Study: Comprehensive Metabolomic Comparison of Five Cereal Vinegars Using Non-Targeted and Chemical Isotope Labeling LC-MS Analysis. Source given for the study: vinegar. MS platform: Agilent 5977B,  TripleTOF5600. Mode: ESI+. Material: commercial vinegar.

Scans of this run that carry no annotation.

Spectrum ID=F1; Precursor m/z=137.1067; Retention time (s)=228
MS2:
50.0181(9)
51.0268(8)
53.0417(84)
54.0364(30)
55.0574(127)
66.0372(12)
67.0589(10)
68.0512(43)
69.0720(67)
70.0673(31)
77.0390(24)
79.0579(23)
80.0509(183)
81.0588(52)
91.0507(10)
92.0479(8)
93.0674(7)
94.0656(63)
95.0635(17)
95.0780(18)
96.0810(82)
97.0756(9)
107.0633(16)
109.0747(9)
121.0757(75)
122.0853(69)
135.0924(57)
137.1070(1000)
$$$$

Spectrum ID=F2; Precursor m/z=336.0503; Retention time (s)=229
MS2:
55.9367(75)
56.9668(38)
70.0662(357)
72.9389(343)
73.9433(43)
91.0620(96)
96.0127(49)
112.9906(53)
114.9499(215)
115.9558(81)
121.9866(55)
123.0457(167)
126.9484(509)
136.0584(117)
145.9630(1000)
174.0335(132)
187.9749(413)
192.0088(208)
199.9720(71)
203.9692(72)
207.0159(217)
207.0332(289)
245.9883(79)
$$$$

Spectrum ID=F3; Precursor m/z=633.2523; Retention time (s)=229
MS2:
70.0671(119)
136.0732(52)
155.0814(117)
165.0472(27)
173.0992(42)
181.1012(21)
209.0929(69)
227.0934(24)
236.1330(24)
263.1405(450)
336.1577(1000)
349.1517(49)
351.0371(39)
371.1852(36)
371.2026(41)
395.1410(31)
424.2024(43)
425.1883(22)
452.1730(168)
615.2369(39)
615.2702(26)
615.3297(52)
$$$$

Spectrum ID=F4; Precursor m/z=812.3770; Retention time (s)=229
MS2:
86.0970(43)
181.0618(44)
199.0746(126)
241.0779(109)
257.1287(81)
275.1354(140)
294.1784(93)
327.1298(46)
369.1404(55)
391.1994(71)
404.1736(58)
456.1752(69)
474.1743(70)
491.1968(163)
519.2438(107)
519.2695(82)
520.2380(74)
537.2634(154)
538.2309(58)
569.2580(69)
648.2996(46)
665.2909(56)
665.3278(125)
666.2759(46)
666.3114(120)
794.3915(106)
795.3638(71)
812.3735(1000)
$$$$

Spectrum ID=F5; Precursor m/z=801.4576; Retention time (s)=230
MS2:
215.1395(8)
292.1369(35)
316.1875(11)
352.1986(16)
361.1809(14)
361.1942(20)
389.1916(111)
488.2469(10)
506.2723(22)
559.3143(24)
585.3145(9)
587.3264(68)
601.3783(18)
603.3207(407)
801.4513(1000)
$$$$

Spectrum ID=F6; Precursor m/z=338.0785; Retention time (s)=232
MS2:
70.0664(25)
123.9820(27)
125.0721(33)
125.9999(66)
139.9826(51)
141.9917(25)
153.0675(56)
153.9975(93)
154.1217(46)
164.9772(41)
165.1031(27)
166.9616(28)
166.9881(69)
179.0855(29)
181.0088(79)
206.9841(31)
208.9986(426)
219.0203(32)
221.0445(75)
223.0565(72)
227.0161(129)
235.0161(65)
251.0461(135)
253.0648(1000)
269.0431(44)
283.0449(45)
293.1144(46)
297.0574(503)
$$$$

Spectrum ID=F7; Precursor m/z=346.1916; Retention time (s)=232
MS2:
53.0421(31)
55.0548(32)
69.0704(27)
70.0306(41)
70.0663(27)
72.0831(64)
81.0374(25)
86.0974(928)
88.0408(31)
98.9831(43)
132.1066(37)
155.1202(27)
167.0704(77)
176.0821(57)
177.0732(43)
183.0964(59)
197.1247(46)
199.1822(1000)
201.1205(230)
215.1365(71)
227.1298(49)
227.1764(122)
243.1294(34)
246.1114(68)
247.1323(178)
259.0065(35)
259.0143(78)
259.0224(87)
$$$$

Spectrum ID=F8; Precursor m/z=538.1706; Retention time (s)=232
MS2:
153.0583(75)
154.0744(94)
226.0082(159)
250.0346(96)
251.0519(335)
253.9959(398)
263.1360(319)
268.0313(74)
268.0475(198)
269.0554(1000)
281.0587(101)
283.0335(115)
286.0599(77)
287.0717(102)
294.0721(104)
296.0502(104)
297.0575(78)
312.0799(373)
342.0371(238)
342.0561(406)
342.0918(224)
361.1088(115)
446.1331(96)
446.1675(320)
447.1488(144)
448.1731(561)
492.1454(134)
492.1823(403)
$$$$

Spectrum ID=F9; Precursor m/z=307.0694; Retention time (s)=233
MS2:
56.9686(257)
70.0665(256)
71.9515(56)
82.9796(107)
82.9937(60)
98.0589(277)
98.9759(306)
109.0008(27)
111.0101(41)
112.9921(167)
120.0777(72)
125.0290(220)
130.9999(1000)
143.0385(47)
153.0219(193)
155.0010(114)
169.0136(34)
173.0063(103)
190.0829(54)
191.0244(353)
221.1261(39)
245.0595(62)
247.0433(93)
261.1249(127)
263.1391(21)
$$$$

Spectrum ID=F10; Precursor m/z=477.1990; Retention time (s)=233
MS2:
84.9614(106)
86.0978(28)
188.0414(82)
197.1273(56)
198.1302(84)
235.0755(199)
235.0996(46)
253.0881(72)
281.0812(1000)
299.0965(52)
327.1463(54)
431.1820(21)
$$$$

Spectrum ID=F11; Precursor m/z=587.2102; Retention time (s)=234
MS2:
98.9745(59)
125.0293(53)
127.0098(39)
153.0210(142)
155.0016(124)
169.0120(30)
169.0222(50)
173.0145(95)
183.0762(31)
197.0121(97)
213.0421(134)
215.0209(410)
239.1037(41)
267.0862(63)
269.0643(91)
269.0795(31)
275.0442(268)
301.1269(46)
311.0841(128)
329.0873(491)
331.0731(312)
345.0606(36)
355.0691(94)
367.1516(29)
391.0906(1000)
411.1174(31)
411.1446(50)
587.2106(37)
$$$$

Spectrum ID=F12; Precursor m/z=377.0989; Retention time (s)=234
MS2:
70.0668(1000)
120.0794(863)
129.0485(482)
139.0311(143)
155.0661(151)
155.0810(227)
171.0560(318)
173.0389(160)
177.1045(364)
181.0502(327)
197.1276(747)
199.1008(257)
201.1070(452)
204.0629(174)
215.1233(379)
223.1004(499)
225.1081(228)
241.0971(306)
241.1100(495)
269.1029(449)
274.1863(151)
280.1242(788)
285.0721(410)
287.1028(412)
302.1465(845)
331.1405(221)
359.1437(173)
359.1729(345)
$$$$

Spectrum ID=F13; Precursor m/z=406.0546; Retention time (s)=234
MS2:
72.9394(208)
100.0805(183)
100.9338(214)
100.9726(229)
112.9726(194)
115.9574(377)
124.9362(204)
124.9670(170)
128.9615(207)
143.0129(273)
152.9655(559)
156.0271(188)
158.0018(555)
159.0095(249)
170.9729(179)
186.0045(208)
186.0998(249)
198.0771(514)
201.9957(454)
217.9853(180)
244.0949(452)
254.0642(218)
262.0844(222)
270.0525(1000)
272.0708(477)
298.0393(263)
298.0612(263)
316.0629(757)
$$$$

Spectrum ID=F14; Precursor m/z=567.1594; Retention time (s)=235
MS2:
98.9789(84)
127.0121(52)
153.0209(119)
155.0065(76)
169.0167(60)
173.0091(100)
181.0605(34)
197.0116(71)
213.0400(159)
215.0239(338)
225.0637(46)
267.0793(33)
267.0950(58)
269.0725(109)
275.0398(182)
279.1434(77)
311.0840(85)
329.0979(340)
331.0733(222)
347.1022(76)
355.0807(77)
367.1417(78)
371.2322(39)
373.0818(103)
391.0920(1000)
435.0933(42)
487.1620(34)
549.2499(36)
$$$$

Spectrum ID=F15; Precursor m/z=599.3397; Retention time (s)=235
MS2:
70.0666(61)
84.0465(25)
86.0970(66)
130.0473(94)
147.0764(238)
155.0802(32)
197.1299(50)
199.1823(114)
215.1338(35)
225.1192(41)
227.1022(74)
227.1754(86)
244.1297(939)
254.1369(25)
263.1389(35)
313.0603(21)
319.1322(21)
337.1407(22)
338.2013(58)
355.1613(107)
358.1815(52)
373.1599(61)
423.1199(24)
453.2466(34)
599.3333(1000)
$$$$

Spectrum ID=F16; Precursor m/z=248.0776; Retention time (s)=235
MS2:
53.0399(28)
70.0717(106)
80.0251(87)
91.0586(56)
96.0542(57)
98.9740(29)
106.0652(80)
108.0445(20)
115.0559(42)
124.0803(108)
134.0918(45)
135.0276(1000)
142.0668(23)
144.1077(23)
145.0742(47)
152.1064(216)
161.0785(99)
164.0736(75)
165.9199(50)
174.1042(51)
187.0573(80)
189.0691(107)
202.0694(401)
202.0852(55)
204.0798(333)
204.0952(111)
230.1395(118)
$$$$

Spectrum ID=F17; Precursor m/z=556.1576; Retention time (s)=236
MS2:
154.0806(40)
154.9899(36)
191.0841(54)
235.0183(192)
263.0094(75)
265.0324(122)
281.0208(1000)
308.1173(88)
334.0579(52)
335.0827(52)
343.0501(26)
348.1514(227)
362.0907(95)
364.1203(55)
377.0743(69)
380.0439(42)
380.0714(139)
380.0899(284)
380.1113(62)
496.1145(24)
510.1246(65)
538.1039(33)
556.1531(522)
$$$$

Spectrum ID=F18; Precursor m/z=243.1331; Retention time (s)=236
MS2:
50.0168(47)
56.0482(50)
69.0750(55)
70.0673(1000)
79.0591(177)
84.0438(943)
86.0961(585)
98.0561(848)
126.0650(224)
129.0527(151)
129.0631(452)
137.0322(78)
137.0438(233)
137.0660(583)
184.1105(90)
197.0717(466)
197.1134(186)
197.1310(932)
225.0636(697)
$$$$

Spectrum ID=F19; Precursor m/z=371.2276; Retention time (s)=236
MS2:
70.0667(251)
72.0824(100)
73.0486(315)
84.0462(89)
86.0974(42)
118.0865(183)
129.0537(64)
147.0664(110)
149.0454(60)
181.0942(411)
191.0030(60)
196.0696(42)
205.0192(49)
206.9971(65)
209.0905(598)
215.1375(86)
222.9304(87)
248.9859(142)
250.9659(456)
265.0212(147)
266.9979(1000)
268.9766(68)
278.9870(75)
281.0525(205)
285.0125(44)
308.1666(73)
326.1660(149)
355.0670(374)
$$$$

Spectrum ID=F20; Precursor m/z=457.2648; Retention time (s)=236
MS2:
70.0675(204)
72.0824(76)
86.0996(87)
118.0838(53)
132.0983(46)
181.0980(152)
185.1647(125)
209.0950(80)
213.1532(52)
216.1025(26)
235.0849(23)
245.1140(1000)
253.0835(21)
281.0155(37)
325.0906(21)
326.1566(27)
326.1761(65)
359.1423(23)
364.1128(40)
365.1126(96)
385.0464(53)
421.1684(49)
457.2704(95)
$$$$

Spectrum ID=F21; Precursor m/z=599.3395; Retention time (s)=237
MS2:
70.0628(50)
70.0689(105)
84.0461(28)
86.0983(97)
102.0531(42)
130.0473(140)
147.0751(240)
155.0804(41)
181.0897(73)
197.1332(76)
198.1212(34)
199.1750(161)
209.0936(87)
212.0955(44)
226.1245(45)
227.1743(154)
244.1275(1000)
261.1282(29)
305.1034(31)
340.1526(44)
355.1597(226)
358.1733(685)
364.1125(46)
373.1698(110)
380.0793(35)
471.2471(85)
471.2752(65)
581.2512(58)
$$$$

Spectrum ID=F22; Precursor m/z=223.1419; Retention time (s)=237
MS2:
73.0494(54)
75.0290(38)
77.0404(31)
91.0579(36)
94.0691(33)
104.9894(33)
115.0054(47)
118.9970(69)
121.0165(68)
121.0741(50)
122.0854(43)
133.0123(41)
134.0950(62)
135.0942(74)
136.1094(38)
160.9529(48)
162.9696(81)
164.9843(87)
175.9785(65)
176.9846(35)
177.1369(78)
178.9685(57)
189.0162(36)
189.0285(36)
191.0013(892)
207.0322(1000)
209.0127(48)
223.1444(213)
$$$$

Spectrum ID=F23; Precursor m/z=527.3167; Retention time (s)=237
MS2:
70.0674(130)
112.0863(115)
120.0823(32)
187.1079(30)
202.1522(1000)
216.9737(43)
228.1057(22)
295.1640(50)
326.1706(66)
351.1426(54)
509.2743(49)
$$$$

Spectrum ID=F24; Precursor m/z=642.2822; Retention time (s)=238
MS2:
70.0692(25)
156.0736(34)
185.0356(29)
185.0932(22)
231.0711(30)
235.1251(30)
236.1222(40)
249.0836(92)
253.0918(21)
253.1252(55)
254.1321(24)
316.1856(139)
317.0898(44)
317.1169(206)
317.1696(40)
317.1930(35)
348.1520(1000)
510.1808(44)
642.2842(22)
$$$$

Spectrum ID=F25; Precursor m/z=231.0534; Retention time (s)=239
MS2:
54.9886(111)
56.9657(29)
71.9535(75)
73.0685(23)
91.0549(54)
98.9754(1000)
103.0535(33)
116.9817(23)
141.0105(38)
156.0679(20)
158.9985(27)
171.0368(21)
171.0924(95)
185.1095(44)
215.1214(71)
$$$$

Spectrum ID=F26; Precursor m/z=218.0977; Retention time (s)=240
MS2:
53.0435(32)
54.9905(139)
55.0579(192)
55.9578(38)
56.9705(21)
71.0486(23)
71.9541(58)
73.0641(111)
83.0483(37)
84.0826(56)
95.0896(64)
98.9766(1000)
99.0438(106)
118.0642(22)
123.0927(23)
125.0640(38)
127.0756(31)
146.0191(33)
147.0723(25)
155.1041(85)
158.9967(86)
165.0910(26)
171.0341(133)
182.1206(65)
183.1026(116)
200.1292(217)
218.0988(30)
$$$$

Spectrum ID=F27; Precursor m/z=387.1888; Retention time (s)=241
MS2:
60.0821(162)
70.0668(238)
107.0515(135)
119.0469(114)
123.0408(135)
126.0856(117)
134.0832(281)
136.0736(243)
144.0441(539)
147.0397(274)
148.0755(137)
162.0525(1000)
164.0735(133)
181.0987(442)
192.0598(144)
192.0718(168)
208.0598(125)
220.0613(232)
222.0732(461)
229.1537(592)
237.0935(187)
243.1303(325)
251.0819(110)
254.1571(194)
300.1228(135)
324.1639(250)
328.1089(252)
351.1611(293)
$$$$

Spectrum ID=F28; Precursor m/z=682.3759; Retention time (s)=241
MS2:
70.0671(20)
115.0849(24)
209.0925(37)
226.1202(190)
242.1455(64)
243.1247(42)
260.1666(27)
340.1782(101)
357.1622(40)
357.2063(1000)
$$$$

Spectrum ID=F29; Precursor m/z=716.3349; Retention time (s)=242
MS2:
70.0636(24)
70.0690(48)
120.0830(133)
136.0765(100)
165.0557(110)
166.0512(55)
166.0853(37)
181.0987(404)
182.0803(384)
182.0915(116)
183.0846(39)
209.0919(507)
210.0922(83)
276.1314(583)
327.1359(26)
327.1739(246)
358.1615(54)
364.1126(55)
390.1561(113)
390.1849(283)
391.1031(85)
391.1661(409)
391.1896(1000)
698.2102(113)
698.3203(151)
716.3405(498)
$$$$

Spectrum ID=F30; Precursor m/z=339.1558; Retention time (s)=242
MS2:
56.0508(153)
70.0688(71)
82.0667(247)
84.0428(62)
84.0815(47)
98.9770(263)
99.0100(51)
100.0753(1000)
110.0735(125)
120.0775(299)
128.0436(58)
128.0704(77)
130.9991(88)
146.0801(515)
155.1047(64)
156.0623(170)
166.0896(220)
171.0836(45)
175.0567(90)
177.0552(181)
177.0932(68)
192.0980(130)
207.0086(196)
231.0498(104)
277.1664(85)
293.1297(161)
293.1544(365)
321.1653(244)
$$$$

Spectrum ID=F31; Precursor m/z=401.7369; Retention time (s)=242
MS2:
70.0677(1000)
72.0834(773)
110.0716(867)
122.0659(119)
163.1093(137)
167.0878(345)
171.1497(568)
172.0967(123)
172.1444(141)
195.0854(262)
215.1392(635)
216.1379(158)
235.1306(154)
264.1340(174)
264.1556(185)
265.1472(284)
292.1349(743)
293.1479(161)
302.1736(361)
302.6713(443)
353.2117(151)
361.1947(356)
362.1866(217)
362.2097(128)
389.1914(556)
389.2227(212)
390.1740(212)
390.1947(251)
$$$$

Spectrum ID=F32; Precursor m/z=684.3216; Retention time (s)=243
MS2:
86.0981(399)
181.0950(404)
199.0755(184)
209.0910(696)
216.0963(470)
241.0738(202)
258.1178(293)
259.0963(179)
276.1193(445)
294.1794(469)
295.1234(550)
299.0850(169)
322.1732(176)
327.1751(177)
329.1987(190)
346.1192(255)
358.2026(198)
359.1608(570)
363.1533(758)
391.1980(439)
409.1987(211)
476.2210(228)
519.2573(417)
520.2391(537)
537.2543(500)
537.2861(273)
538.2545(1000)
667.3119(253)
$$$$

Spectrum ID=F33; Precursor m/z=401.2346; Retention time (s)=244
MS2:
55.0566(90)
70.0666(733)
72.0823(626)
93.0452(78)
110.0710(746)
126.0534(61)
134.0613(73)
162.0996(218)
167.0917(168)
171.1484(605)
195.0890(135)
195.1147(106)
199.1321(64)
199.1523(68)
215.1377(652)
235.1016(56)
235.1236(152)
248.1483(80)
252.1295(130)
264.1421(298)
269.0051(59)
279.1638(76)
292.1434(457)
302.1653(532)
316.1870(97)
352.1918(57)
361.2027(394)
389.1936(1000)
$$$$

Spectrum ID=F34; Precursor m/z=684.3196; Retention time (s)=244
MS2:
86.0980(141)
130.0525(163)
147.0758(222)
181.0935(260)
199.0719(223)
209.0908(440)
216.1058(165)
217.0810(158)
241.0732(150)
258.1089(270)
276.1118(195)
294.1852(157)
295.1294(271)
299.0999(176)
322.1841(192)
330.1984(148)
346.1258(322)
363.1504(427)
391.1903(262)
408.2266(196)
459.1970(164)
519.2460(290)
519.2726(162)
520.2435(881)
537.2665(753)
538.2513(390)
667.2854(211)
684.3271(1000)
$$$$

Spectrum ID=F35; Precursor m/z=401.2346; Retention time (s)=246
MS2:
55.0571(85)
70.0668(678)
72.0821(609)
110.0698(692)
122.0719(80)
126.0535(101)
150.0624(89)
162.1042(188)
167.0928(202)
171.1473(660)
178.0546(75)
195.0925(153)
199.1413(178)
203.1377(88)
215.1379(384)
217.1256(74)
229.1611(93)
235.1178(163)
246.1347(75)
252.1360(173)
264.1455(255)
292.1423(504)
302.1618(518)
316.1701(130)
334.1896(123)
352.1971(105)
361.2000(466)
389.1924(1000)
$$$$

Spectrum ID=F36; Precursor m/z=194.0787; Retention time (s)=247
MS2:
51.0258(33)
58.0671(214)
71.9371(79)
77.0407(734)
79.0530(83)
91.0558(45)
103.0563(190)
107.0494(531)
130.0542(53)
134.8920(217)
135.0068(109)
135.0421(1000)
152.0722(58)
$$$$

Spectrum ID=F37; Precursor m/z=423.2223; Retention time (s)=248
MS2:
69.0675(37)
70.0671(236)
83.0620(32)
84.0461(30)
86.0970(195)
116.0727(38)
131.1175(106)
136.0734(99)
156.0782(58)
182.0800(58)
183.1472(136)
183.1668(26)
202.0840(28)
208.0966(89)
211.1455(132)
213.1235(1000)
214.1539(43)
225.1228(52)
242.1547(178)
246.1195(55)
247.1137(76)
292.1328(221)
293.1031(40)
293.1162(83)
310.1433(102)
310.1783(58)
405.1656(62)
423.2207(48)
$$$$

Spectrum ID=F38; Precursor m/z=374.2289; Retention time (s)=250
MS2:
56.0524(40)
70.0676(138)
73.0489(61)
76.0392(47)
84.0476(78)
86.0963(100)
98.1000(129)
98.9836(27)
116.0695(63)
126.0875(40)
130.1017(41)
144.0995(1000)
194.1221(37)
203.0953(38)
203.1406(153)
215.1058(39)
229.1579(88)
246.1243(56)
252.9672(43)
253.9554(114)
257.1791(86)
257.1927(29)
269.9937(103)
285.1670(61)
318.0504(32)
356.1600(186)
358.0768(34)
374.2340(78)
$$$$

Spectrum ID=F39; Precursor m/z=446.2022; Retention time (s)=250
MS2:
116.0296(360)
130.0627(117)
139.0434(182)
143.0685(123)
152.0627(127)
154.0816(383)
158.0953(1000)
166.0509(298)
168.0802(646)
185.1065(749)
196.0729(396)
216.1036(189)
227.0663(562)
230.1296(409)
233.1227(157)
234.1031(197)
235.1439(158)
253.1552(123)
254.0742(205)
255.0594(739)
272.0924(636)
341.0350(237)
341.1480(285)
341.1656(332)
342.0213(166)
428.1878(106)
429.1871(266)
446.1988(678)
$$$$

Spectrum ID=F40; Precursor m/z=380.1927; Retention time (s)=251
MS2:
81.0424(37)
83.0601(50)
84.0458(38)
93.0485(59)
95.0591(20)
108.0504(43)
110.0708(529)
112.0747(22)
148.0872(125)
152.0314(34)
156.0802(26)
166.0535(26)
172.0976(40)
176.0814(970)
204.0796(151)
221.1043(1000)
223.1600(41)
231.0780(42)
249.0977(896)
251.1465(65)
267.1138(34)
267.1215(22)
269.1669(151)
279.1521(23)
334.1750(38)
362.1871(104)
380.1893(750)
$$$$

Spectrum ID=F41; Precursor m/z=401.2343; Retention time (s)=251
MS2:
55.0564(63)
70.0665(738)
72.0824(437)
110.0714(660)
126.0533(93)
162.1012(146)
165.0674(65)
167.0887(151)
171.1473(391)
177.1023(92)
195.0904(133)
199.1505(108)
215.1391(504)
235.1196(114)
246.1364(75)
248.1425(75)
252.1322(89)
256.0799(60)
258.1365(77)
264.1464(181)
274.1247(53)
292.1400(461)
302.1667(552)
352.1966(50)
352.2085(60)
361.2086(438)
383.1492(73)
389.1931(1000)
$$$$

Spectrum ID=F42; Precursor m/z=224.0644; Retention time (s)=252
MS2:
77.0417(33)
88.0398(23)
96.9421(25)
119.9975(102)
121.0990(27)
136.9306(58)
137.9654(44)
148.0739(61)
160.9512(32)
161.9582(48)
163.9689(151)
165.9822(24)
165.9938(24)
182.9624(67)
190.0267(137)
191.0004(103)
192.0012(866)
208.0325(1000)
$$$$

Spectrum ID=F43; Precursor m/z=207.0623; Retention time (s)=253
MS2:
55.9383(40)
56.9700(122)
69.0368(179)
87.0034(100)
105.0112(110)
116.0465(116)
117.0192(58)
135.0213(1000)
141.0090(192)
191.0018(334)
$$$$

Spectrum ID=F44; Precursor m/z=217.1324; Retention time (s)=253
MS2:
79.0561(21)
117.0555(21)
130.0671(33)
135.0856(23)
142.0511(72)
143.0736(58)
149.1060(38)
155.0576(190)
156.0648(85)
157.0749(46)
169.0760(58)
171.0878(96)
173.1060(31)
183.0874(112)
184.0905(21)
187.1192(34)
197.1045(30)
199.1217(1000)
200.0976(33)
217.1344(338)
$$$$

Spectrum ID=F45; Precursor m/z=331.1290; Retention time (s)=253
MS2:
144.0804(39)
154.0701(33)
168.0691(127)
169.0748(1000)
182.0794(36)
187.1430(25)
188.1451(55)
241.0944(142)
313.1279(32)
331.1276(638)
$$$$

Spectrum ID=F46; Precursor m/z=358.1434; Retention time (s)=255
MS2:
56.0551(60)
70.0672(1000)
72.0871(63)
84.0460(227)
86.0970(157)
116.0677(91)
129.0681(120)
133.0353(73)
140.0709(50)
150.0598(130)
153.0966(66)
181.0943(128)
181.1099(107)
197.1266(363)
199.1094(454)
209.0870(114)
215.1474(78)
226.1172(159)
227.1017(430)
243.1355(297)
245.1214(50)
247.1040(150)
248.0644(50)
255.1053(237)
287.1359(90)
340.1886(98)
341.0902(186)
358.1454(211)
$$$$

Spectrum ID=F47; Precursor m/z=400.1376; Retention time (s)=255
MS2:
70.0671(98)
93.0562(69)
119.0555(29)
127.0447(40)
141.0198(48)
146.0584(54)
146.0979(40)
147.0457(38)
161.1150(54)
173.0850(53)
174.0883(240)
176.0930(53)
186.0958(43)
188.1026(31)
189.1150(92)
192.0817(31)
211.1062(26)
215.0677(46)
216.0993(248)
219.0918(30)
220.1022(254)
244.0959(1000)
252.0930(36)
262.0968(29)
354.1410(80)
382.1284(57)
382.1440(61)
400.1421(753)
$$$$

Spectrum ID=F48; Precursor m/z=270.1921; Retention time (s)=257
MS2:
53.0385(104)
70.0670(1000)
84.0456(44)
84.0864(175)
86.1009(44)
109.1078(150)
132.0067(220)
138.1257(112)
178.0914(128)
179.0910(480)
180.0290(256)
222.1063(214)
242.2014(521)
252.0972(76)
$$$$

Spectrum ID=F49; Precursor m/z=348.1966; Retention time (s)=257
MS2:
55.0603(193)
60.0448(35)
60.0497(53)
72.0823(745)
128.1047(154)
129.0505(26)
129.0994(51)
140.0823(80)
146.0596(164)
148.0934(207)
150.0576(388)
157.0463(85)
171.1477(1000)
172.8589(119)
173.1247(432)
174.0103(90)
180.1057(91)
199.1417(399)
201.1225(145)
205.1137(32)
220.9930(34)
239.0021(105)
241.1429(35)
249.1209(36)
249.1303(107)
259.0891(36)
282.0210(114)
330.1961(123)
$$$$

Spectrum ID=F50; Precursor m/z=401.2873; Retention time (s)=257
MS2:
70.0664(805)
72.0827(494)
93.0475(107)
110.0710(644)
157.1032(85)
162.0995(218)
167.0953(243)
171.1476(469)
190.1035(98)
195.1087(125)
215.1384(812)
225.1638(198)
235.1123(120)
245.1019(123)
252.1162(85)
252.1372(125)
264.1476(197)
288.2010(254)
292.1451(291)
302.1670(303)
316.1702(146)
334.1930(137)
352.1919(147)
361.1978(508)
383.1344(119)
384.2563(98)
389.1945(1000)
401.2893(861)
$$$$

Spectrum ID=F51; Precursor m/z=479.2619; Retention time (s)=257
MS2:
86.0952(60)
105.0743(19)
110.0709(170)
120.0841(27)
148.0711(15)
156.0770(398)
162.0940(39)
183.1140(13)
235.1484(38)
241.0311(10)
244.1220(24)
244.1383(58)
245.1264(101)
249.1648(19)
251.1525(29)
253.0448(20)
269.1612(61)
389.0713(12)
395.2343(37)
433.2665(51)
479.2601(1000)
$$$$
